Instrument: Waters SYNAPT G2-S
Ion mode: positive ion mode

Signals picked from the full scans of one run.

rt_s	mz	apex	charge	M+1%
85	79.054	3.7e2	-	-
88	1131.257	6.3e2	-	-
90	762.181	5.9e2	-	-
90	503.086	4.7e2	-	-
90	308.981	4.4e2	-	-
91	1024.258	6.3e2	-	-
92	163.039	5.6e2	-	-
92	910.213	5.2e2	1	58
92	212.089	3.9e2	-	-
92	328.998	3.8e2	-	-
92	115.019	7.7e2	-	-
92	133.029	4.4e2	-	-
92	487.485	4.1e2	-	-
92	875.234	6.7e2	-	-
92	281.042	4.8e2	-	-
92	236.987	4.7e2	-	-
92	1172.287	4.8e2	-	-
92	1169.293	3.9e2	-	-
92	1098.266	6.6e2	1	56
92	253.028	5.2e2	-	-
93	950.239	8.1e2	-	-
93	252.029	8.0e2	-	-
93	263.097	7.0e2	-	-
93	950.249	5.5e2	-	-
93	1058.246	5.1e2	-	-
93	1021.265	7.9e2	-	-
93	613.155	7.1e2	1	48
93	550.605	6.2e2	-	-
93	1130.247	6.2e2	-	-
93	250.071	3.8e2	-	-
93	800.218	6.3e2	-	-
93	948.256	4.8e2	-	-
93	799.219	4.3e2	-	-
94	265.043	6.7e2	-	-
94	1132.260	4.3e2	1	65
94	1096.282	5.9e2	-	-
94	1057.249	8.3e2	-	-
94	1023.267	6.6e2	-	-
95	1171.283	6.6e2	-	-
95	237.049	3.8e2	-	-
95	1131.266	7.5e2	-	-
95	107.015	4.6e2	-	-
95	801.217	4.0e2	-	-
97	515.515	8.4e2	-	-
97	1025.245	4.1e2	-	-
97	337.081	4.0e2	-	-
97	263.099	5.1e2	-	-
97	429.069	4.0e2	-	-
98	799.216	7.0e2	-	-
98	1058.236	5.5e2	-	-
98	112.895	4.4e2	-	-
98	875.210	3.7e2	-	-
100	951.240	4.6e2	-	-
100	910.219	5.1e2	-	-
100	161.047	4.3e2	-	-
100	297.138	3.8e2	-	-
102	836.201	6.0e2	-	-
102	874.213	5.3e2	-	-
102	1172.273	4.7e2	-	-
102	1132.257	4.5e2	-	-
103	1171.288	5.9e2	-	-
103	910.213	5.2e2	1	45
103	802.212	4.2e2	-	-
103	982.218	7.3e2	-	-
103	614.154	3.8e2	-	-
103	1025.253	4.2e2	1	66
103	1095.251	4.0e2	-	-
103	1131.258	7.3e2	-	-
103	93.000	6.4e2	-	-
103	279.127	4.8e2	-	-
103	253.021	4.4e2	-	-
103	119.014	5.7e2	-	-
103	1130.247	5.2e2	-	-
103	751.200	4.2e2	-	-
104	948.226	4.1e2	-	-
104	836.195	6.3e2	-	-
104	252.031	4.4e2	-	-
104	230.101	3.8e2	-	-
105	1024.252	6.4e2	-	-
105	801.199	3.8e2	-	-
105	1024.260	6.2e2	-	-
105	874.237	6.2e2	-	-
105	253.027	5.5e2	-	-
105	1058.237	4.3e2	1	62
105	355.056	4.1e2	-	-
105	463.087	6.3e2	-	-
105	242.277	5.6e2	-	-
105	1129.244	4.3e2	-	-
105	1173.284	3.9e2	-	-
107	427.068	4.5e2	-	-
108	1099.269	3.7e2	1	49
108	762.182	7.0e2	-	-
108	1169.289	6.3e2	-	-
108	800.222	4.1e2	-	-
108	237.052	7.3e2	-	-
108	253.024	5.6e2	-	-
108	250.071	4.2e2	-	-
108	163.039	4.1e2	-	-
110	263.097	6.1e2	-	-
111	336.093	4.3e2	-	-
